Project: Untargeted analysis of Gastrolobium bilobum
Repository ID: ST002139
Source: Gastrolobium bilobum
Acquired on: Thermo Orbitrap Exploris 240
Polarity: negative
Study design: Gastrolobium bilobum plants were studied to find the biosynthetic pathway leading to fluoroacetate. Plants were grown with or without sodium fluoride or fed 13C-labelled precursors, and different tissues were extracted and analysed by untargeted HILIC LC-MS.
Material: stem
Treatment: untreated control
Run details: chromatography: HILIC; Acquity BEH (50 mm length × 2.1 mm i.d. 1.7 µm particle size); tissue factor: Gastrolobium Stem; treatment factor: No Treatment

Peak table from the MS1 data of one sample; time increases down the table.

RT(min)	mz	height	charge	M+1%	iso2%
0.02	261.8923	4.4e4	-	-	-
0.04	50.5199	5.0e4	-	-	-
0.04	91.0002	3.6e5	-	-	-
0.04	202.0913	1.7e5	-	-	-
0.04	225.9781	6.2e4	-	-	-
0.04	372.8083	4.5e4	-	-	-
0.05	202.0624	7.1e4	-	-	-
0.05	91.0241	4.6e4	-	-	-
0.06	91.0124	5.6e4	-	-	-
0.06	203.9367	4.7e4	-	-	-
0.06	215.8767	5.8e4	-	-	-
0.09	317.8304	5.0e4	-	-	-
0.09	146.9386	4.6e5	-	-	-
0.10	316.7392	6.4e4	-	-	-
0.10	192.8407	5.0e4	-	-	-
0.11	383.1897	4.4e4	-	-	-
0.11	146.9386	5.0e5	1	4	-
0.14	197.8080	1.2e5	-	-	-
0.14	195.8109	8.5e4	-	-	-
0.14	199.8051	5.8e4	-	-	-
0.14	320.9967	4.6e4	-	-	-
0.15	226.9785	1.8e5	-	-	-
0.15	276.9753	8.2e4	-	-	-
0.15	209.9191	4.8e4	-	-	-
0.15	205.8397	2.0e5	-	-	-
0.15	207.8367	1.7e5	-	-	-
0.15	120.0316	1.3e5	-	-	-
0.15	136.9098	6.0e4	-	-	-
0.15	340.8360	5.9e4	-	-	-
0.15	209.8339	5.7e4	-	-	-
0.15	85.9465	4.5e4	-	-	-
0.15	165.8945	4.5e4	-	-	-
0.15	336.8587	1.2e5	-	-	-
0.15	98.9490	1.1e5	-	-	-
0.15	264.9344	7.4e4	-	-	-
0.15	147.9469	6.2e4	-	-	-
0.15	257.9194	5.8e4	-	-	-
0.15	130.9365	5.2e4	-	-	-
0.15	129.9364	3.8e5	-	-	-
0.15	248.9603	1.6e5	-	-	-
0.15	174.9261	1.2e5	-	-	-
0.15	593.1220	1.1e5	1	57	38
0.15	683.1724	9.9e4	-	-	-
0.15	281.9501	7.3e4	-	-	-
0.15	367.9066	5.4e4	-	-	-
0.15	307.8963	4.6e4	-	-	-
0.15	383.8803	4.6e4	-	-	-
0.16	335.8911	3.0e5	1	13	11
0.16	586.3742	2.7e5	-	-	-
0.16	543.4419	2.1e5	1	35	-
0.16	239.0597	1.9e5	-	-	-
0.16	189.9316	1.9e5	-	-	-
0.16	313.0785	1.1e5	1	17	-
0.16	165.0409	9.2e4	-	-	-
0.16	385.8736	8.7e4	-	-	-
0.16	601.3614	7.6e4	-	-	-
0.16	535.1354	6.7e4	-	-	-
0.16	619.3716	6.7e4	-	-	-
0.16	65.2653	6.2e4	-	-	-
0.16	58.6057	6.1e4	-	-	-
0.16	445.0846	5.8e4	-	-	-
0.16	225.8975	5.5e4	-	-	-
0.16	171.9317	5.4e4	-	-	-
0.16	147.9271	5.0e4	-	-	-
0.16	170.8333	4.5e4	-	-	-
0.16	128.9596	2.7e5	-	-	-
0.16	180.9730	2.1e5	-	-	-
0.16	489.3953	1.9e5	1	39	-
0.16	218.9634	1.8e5	-	-	-
0.16	461.1161	1.4e5	1	34	29
0.16	172.9580	1.3e5	-	-	-
0.16	223.9086	1.3e5	-	-	-
0.16	553.2891	1.3e5	1	39	-
0.16	331.9324	1.1e5	-	-	-
0.16	239.9031	9.8e4	-	-	-
0.16	459.3269	7.8e4	-	-	-
0.16	102.9319	5.8e4	-	-	-
0.16	487.3795	5.6e5	1	36	-
0.16	250.1449	4.4e5	1	17	-
0.16	220.1469	2.7e5	-	-	-
0.16	339.2330	1.9e5	-	-	-
0.16	273.8912	1.9e5	-	-	-
0.16	545.2991	1.6e5	1	42	-
0.16	177.9031	1.3e5	-	-	-
0.16	602.3674	9.6e4	-	-	-
0.16	101.9414	7.4e4	-	-	-
0.16	547.3147	6.8e4	-	-	-
0.16	241.0492	5.4e4	-	-	-
0.16	118.9926	3.7e5	-	-	-
0.16	521.3554	1.4e5	-	-	-
0.16	630.3867	1.3e5	-	-	-
0.16	195.9058	1.2e5	-	-	-
0.16	417.2720	9.8e4	-	-	-
0.16	511.3271	9.2e4	-	-	-
0.16	359.0839	8.2e4	-	-	-
0.16	133.0142	6.7e4	-	-	-
0.16	523.2788	6.5e4	-	-	-
0.16	353.2150	5.9e4	-	-	-
0.16	363.2001	5.8e4	-	-	-
0.16	320.0092	5.4e4	-	-	-
0.16	503.3746	4.6e4	-	-	-
0.17	191.0561	1.9e5	-	-	-
0.17	148.0545	1.2e5	-	-	-
0.17	98.9392	1.1e5	-	-	-
0.17	148.0503	8.3e4	-	-	-
0.17	277.9082	8.2e4	-	-	-
0.17	88.0040	7.6e4	-	-	-
0.17	219.9502	7.6e4	-	-	-
0.17	540.2716	7.5e4	-	-	-
0.17	263.1652	7.3e4	-	-	-
0.17	599.3809	7.1e4	-	-	-
0.17	191.0198	6.6e4	-	-	-
0.17	395.1902	6.1e4	-	-	-
0.17	103.0037	5.6e4	-	-	-
0.17	290.1400	5.3e4	-	-	-
0.17	135.0122	4.8e4	-	-	-
0.17	701.4274	4.6e4	-	-	-
0.17	583.3861	5.3e5	1	36	11
0.17	382.3327	3.8e5	1	24	-
0.17	299.9192	3.7e5	1	14	-
0.17	117.0193	2.7e5	-	-	-
0.17	412.1923	2.6e5	1	28	-
0.17	495.3691	2.0e5	1	44	-
0.17	399.3229	1.5e5	-	-	-
0.17	384.1663	1.4e5	-	-	-
0.17	216.0878	1.3e5	-	-	-
0.17	346.1774	1.3e5	1	28	-
0.17	564.3437	1.2e5	-	-	-
0.17	338.1611	1.2e5	-	-	-
0.17	305.2157	1.0e5	-	-	-
0.17	332.0125	1.0e5	-	-	-
0.17	63.0440	9.2e4	-	-	-
0.17	353.2014	9.0e4	-	-	-
0.17	98.9557	5.4e4	-	-	-
0.17	127.9244	5.3e4	-	-	-
0.17	311.1688	4.8e5	1	21	-
0.17	325.1843	3.7e5	1	18	-
0.17	80.9748	3.1e5	-	-	-
0.17	297.1531	2.6e5	1	21	-
0.17	383.1906	2.6e5	1	28	-
0.17	395.2441	2.2e5	-	-	-
0.17	530.0858	2.2e5	-	-	-
0.17	528.0873	1.9e5	-	-	-
0.17	379.1949	1.9e5	-	-	-
0.17	580.3393	1.9e5	1	38	-
0.17	195.1390	1.9e5	-	-	-
0.17	393.1966	1.7e5	-	-	-
0.17	277.1844	1.6e5	-	-	-
0.17	372.3042	1.5e5	-	-	-
0.17	477.2544	1.4e5	-	-	-
0.17	283.2644	1.3e5	-	-	-
0.17	596.3334	1.3e5	-	-	-
0.17	265.1479	1.2e5	-	-	-
0.17	291.1999	1.1e5	-	-	-
0.17	269.1311	1.1e5	-	-	-
0.17	78.9188	1.0e5	-	-	-
0.17	556.4586	9.8e4	-	-	-
0.17	173.0456	9.3e4	-	-	-
0.17	537.2941	9.2e4	-	-	-
0.17	211.1339	8.8e4	-	-	-
0.17	117.9287	6.7e4	-	-	-
0.17	177.0957	5.5e4	-	-	-
0.17	158.9755	5.3e4	-	-	-
0.17	145.9310	5.1e4	-	-	-
0.17	186.9343	4.9e4	-	-	-
0.17	285.0651	4.9e4	-	-	-
0.17	148.9188	4.9e4	-	-	-
0.17	199.0068	4.7e4	-	-	-
0.17	371.2586	4.7e4	-	-	-
0.17	98.9068	4.6e4	-	-	-
0.17	223.1340	5.1e5	1	13	-
0.17	534.9893	2.7e5	1	15	-
0.17	403.3065	1.8e5	-	-	-
0.17	410.2914	1.8e5	-	-	-
0.17	355.1586	1.7e5	-	-	-
0.17	63.9926	1.4e5	-	-	-
0.17	440.2238	1.4e5	-	-	-
0.17	503.0663	1.3e5	-	-	-
0.17	60.7801	1.3e5	-	-	-
0.17	501.0689	1.2e5	-	-	-
0.17	291.1351	1.2e5	-	-	-
0.17	62.9854	1.2e5	-	-	-
0.17	540.9829	1.1e5	-	-	-
0.17	82.9719	1.1e5	-	-	-
0.17	593.3883	1.1e5	-	-	-
0.17	294.1349	9.5e4	-	-	-
0.17	80.9168	9.2e4	-	-	-
0.17	362.8756	7.6e4	-	-	-
0.17	275.9499	7.2e4	-	-	-
0.17	60.5581	5.9e4	-	-	-
0.17	194.0823	5.7e4	-	-	-
0.18	395.2915	4.2e5	1	30	-
0.18	564.0060	3.2e5	1	22	46
0.18	393.2776	2.3e5	-	-	-
0.18	685.2604	1.9e5	1	45	-
0.18	413.3019	1.9e5	1	26	-
0.18	683.2622	1.7e5	1	36	-
0.18	562.0083	1.4e5	-	-	-
0.18	280.1191	1.3e5	-	-	-
0.18	445.3290	1.2e5	-	-	-
0.18	386.2828	9.5e4	-	-	-
0.18	419.2035	8.6e4	-	-	-
0.18	146.9226	7.6e4	-	-	-
0.18	261.0979	7.4e4	-	-	-
0.18	425.2535	7.4e4	-	-	-
0.18	444.9728	4.5e4	-	-	-
0.18	433.2841	4.2e5	1	22	49
0.18	398.3277	3.3e5	-	-	-
0.18	430.3173	2.4e5	-	-	-
0.18	355.1762	2.2e5	-	-	-
0.18	285.9086	1.8e5	-	-	-
0.18	271.0823	1.6e5	-	-	-
0.18	171.0663	1.2e5	-	-	-
0.18	446.2218	1.2e5	-	-	-
0.18	415.2819	1.0e5	-	-	-
0.18	298.1197	1.0e5	-	-	-
0.18	165.0192	9.8e4	-	-	-
0.18	263.9465	7.6e4	-	-	-
0.18	280.1554	6.5e4	-	-	-
0.18	465.2929	6.4e4	-	-	-
0.18	441.2976	6.3e4	-	-	-
0.18	359.1716	5.4e4	-	-	-
0.18	145.9417	5.2e4	-	-	-
0.18	341.1971	5.1e4	-	-	-
0.18	185.9474	4.9e4	-	-	-
0.18	333.2071	4.5e4	-	-	-
0.18	239.0925	4.4e5	1	17	-
0.18	311.0562	4.1e5	1	19	-
0.18	427.2812	2.5e5	1	28	-
0.18	432.2717	2.2e5	-	-	-
0.18	325.1659	2.1e5	1	12	37
0.18	353.1609	1.8e5	-	-	-
0.18	293.1508	1.6e5	-	-	-
0.18	233.9364	1.3e5	-	-	-
0.18	241.1446	1.1e5	-	-	-
0.18	439.3064	1.1e5	-	-	-
0.18	297.1708	8.1e4	-	-	-
0.18	179.9985	7.7e4	-	-	-
0.18	236.9528	7.0e4	-	-	-
0.18	369.2760	6.7e4	-	-	-
0.18	411.2871	6.5e4	-	-	-
0.18	452.2743	6.2e4	-	-	-
0.18	317.1758	6.0e4	-	-	-
0.18	251.1290	5.1e4	-	-	-
0.18	445.2920	3.4e5	1	25	-
0.18	428.3017	3.0e5	-	-	-
0.18	458.2873	2.3e5	-	-	-
0.18	311.2228	2.2e5	1	16	-
0.18	281.1395	2.1e5	-	-	-
0.18	299.2592	2.1e5	-	-	-
0.18	384.2148	1.9e5	-	-	-
0.18	385.2348	1.7e5	-	-	-
0.18	152.0353	1.7e5	-	-	-
0.18	404.2407	1.6e5	-	-	-
0.18	459.2027	1.6e5	-	-	-
0.18	403.2812	1.6e5	-	-	-
0.18	418.2730	1.4e5	1	37	-
0.18	297.0769	1.3e5	-	-	-
0.18	395.1756	9.4e4	-	-	-
0.18	169.8340	9.3e4	-	-	-
0.18	455.2634	8.9e4	-	-	-
0.18	371.1533	6.9e4	-	-	-
0.18	390.8704	6.2e4	-	-	-
0.18	363.9733	6.0e4	-	-	-
0.18	416.1565	5.8e4	-	-	-
0.18	385.2959	5.8e4	-	-	-
0.18	482.2832	5.7e4	-	-	-
0.18	563.0116	5.4e4	-	-	-
0.18	168.0302	4.5e4	-	-	-
0.18	412.3069	4.7e5	-	-	-
0.18	138.0197	4.6e5	-	-	-
0.18	473.2825	4.2e5	-	-	-
0.18	501.2689	4.1e5	1	22	-
0.18	295.1551	2.6e5	1	17	-
0.18	474.2838	2.2e5	-	-	-
0.18	311.1501	2.2e5	-	-	-
0.18	220.0980	1.5e5	-	-	-
0.18	309.2071	1.4e5	-	-	-
0.18	283.1916	1.0e5	-	-	-
0.18	167.8367	9.0e4	-	-	-
0.18	249.1496	8.9e4	-	-	-
0.18	165.0306	6.8e4	-	-	-
0.18	417.2608	6.5e4	-	-	-
0.18	387.2507	6.4e4	-	-	-
0.18	387.2870	6.4e4	-	-	-
0.18	251.1653	6.3e4	-	-	-
0.18	491.2401	6.2e4	-	-	-
0.18	267.9528	4.5e4	-	-	-
0.19	403.2082	3.0e5	1	33	28
0.19	394.2195	1.7e5	-	-	-
0.19	377.2296	1.6e5	-	-	-
0.19	518.2588	1.4e5	1	31	-
0.19	341.1609	1.1e5	-	-	-
0.19	271.2278	1.0e5	-	-	-
0.19	376.1879	8.5e4	-	-	-
0.19	169.0507	7.8e4	-	-	-
0.19	313.1656	7.0e4	-	-	-
0.19	281.1759	6.2e4	-	-	-
0.19	307.1554	6.0e4	-	-	-
0.19	182.0459	5.6e4	-	-	-
0.19	424.2299	4.9e4	-	-	-
0.19	418.2197	3.4e5	1	20	-
0.19	240.1606	2.7e5	-	-	-
0.19	321.1394	1.4e5	-	-	-
0.19	129.9758	1.2e5	-	-	-
0.19	330.0621	1.1e5	-	-	-
0.19	487.2488	9.5e4	-	-	-
0.19	325.2021	9.4e4	-	-	-
0.19	401.2300	8.9e4	-	-	-
0.19	434.2148	8.5e4	1	43	-
0.19	154.9986	8.1e4	-	-	-
0.19	401.2658	8.1e4	-	-	-
0.19	307.0799	7.3e4	-	-	-
0.19	283.1552	6.3e4	-	-	-
0.19	257.1394	6.1e4	-	-	-
0.19	197.0204	5.3e4	-	-	-
0.19	446.2512	4.9e4	-	-	-
0.19	285.1167	4.7e4	-	-	-
0.19	225.1497	4.6e4	-	-	-
0.19	320.1827	4.9e5	1	16	-
0.19	274.1773	4.3e5	1	10	-
0.19	433.3284	3.6e5	1	35	-
0.19	345.0617	2.8e5	-	-	-
0.19	416.3383	2.7e5	1	26	-
0.19	121.0295	2.6e5	-	-	-
0.19	309.1709	2.5e5	-	-	-
0.19	449.2791	2.2e5	-	-	-
0.19	200.1041	2.1e5	-	-	-
0.19	310.1541	2.1e5	-	-	-
0.19	299.1501	1.9e5	-	-	-
0.19	499.1715	1.8e5	-	-	-
0.19	180.8997	1.3e5	-	-	-
0.19	446.3126	1.2e5	-	-	-
0.19	449.3239	1.2e5	-	-	-
0.19	420.2889	1.1e5	1	36	-
0.19	492.2925	1.0e5	-	-	-
0.19	247.1188	9.5e4	-	-	-
0.19	432.3334	9.1e4	-	-	-
0.19	255.1602	8.9e4	-	-	-
0.19	313.2386	8.8e4	-	-	-
0.19	312.1523	8.0e4	-	-	-
0.19	206.0823	7.0e4	-	-	-
0.19	408.0575	4.9e4	-	-	-
0.19	416.2043	4.9e4	-	-	-
0.19	378.0467	5.2e5	1	15	-
0.19	165.0557	5.0e5	-	-	-
0.19	447.3075	3.7e5	1	27	-
0.19	281.0457	3.1e5	-	-	-
0.19	313.0720	2.0e5	-	-	-
0.19	209.1548	1.7e5	-	-	-
0.19	301.1084	1.6e5	-	-	-
0.19	344.9791	1.2e5	-	-	-
0.19	447.1663	9.5e4	-	-	-
0.19	245.0666	8.3e4	-	-	-
0.19	427.2451	8.2e4	-	-	-
0.19	203.1038	7.7e4	-	-	-
0.19	380.1787	7.7e4	-	-	-
0.19	259.1187	7.5e4	-	-	-
0.19	406.3098	7.3e4	-	-	-
0.19	199.0612	7.3e4	-	-	-
0.19	287.0445	6.7e4	-	-	-
0.19	316.1401	6.0e4	-	-	-
0.19	119.9469	4.7e4	-	-	-
0.20	219.0986	5.6e5	-	-	-
0.20	327.0512	4.0e5	1	15	-
0.20	99.0199	2.5e5	-	-	-
0.20	356.1712	1.7e5	-	-	-
0.20	463.3026	1.6e5	1	29	-
0.20	233.1030	1.2e5	-	-	-
0.20	407.1688	1.1e5	-	-	-
0.20	287.0858	8.4e4	-	-	-
0.20	209.0698	7.7e4	-	-	-
0.20	451.2744	6.6e4	-	-	-
0.20	394.1943	5.2e4	-	-	-
0.20	224.8036	5.2e4	-	-	-
0.20	478.2299	4.5e4	-	-	-
0.20	270.1712	4.4e4	-	-	-
0.20	483.1620	1.7e5	1	17	-
0.20	231.0510	6.7e4	-	-	-
0.20	456.1425	6.1e4	-	-	-
0.20	229.1808	5.4e4	-	-	-
0.20	214.1821	4.9e4	-	-	-
0.20	453.2586	4.2e5	1	19	-
0.20	313.2021	3.6e5	1	20	-
0.20	466.1719	2.0e5	1	33	-
0.20	395.2443	1.3e5	-	-	-
0.20	407.2532	1.3e5	-	-	-
0.20	321.2108	1.2e5	-	-	-
0.20	439.1906	8.5e4	-	-	-
0.20	331.0282	8.2e4	-	-	-
0.20	271.0976	6.6e4	-	-	-
0.20	500.0923	3.4e5	1	21	70
0.20	331.1876	3.3e5	1	14	-
0.20	227.1289	2.0e5	1	16	-
0.20	458.2395	1.7e5	-	-	-
0.20	303.1561	1.6e5	-	-	-
0.20	475.0716	1.5e5	-	-	-
0.20	307.1949	1.4e5	-	-	-
0.20	473.0736	1.4e5	-	-	-
0.20	320.1462	1.2e5	-	-	-
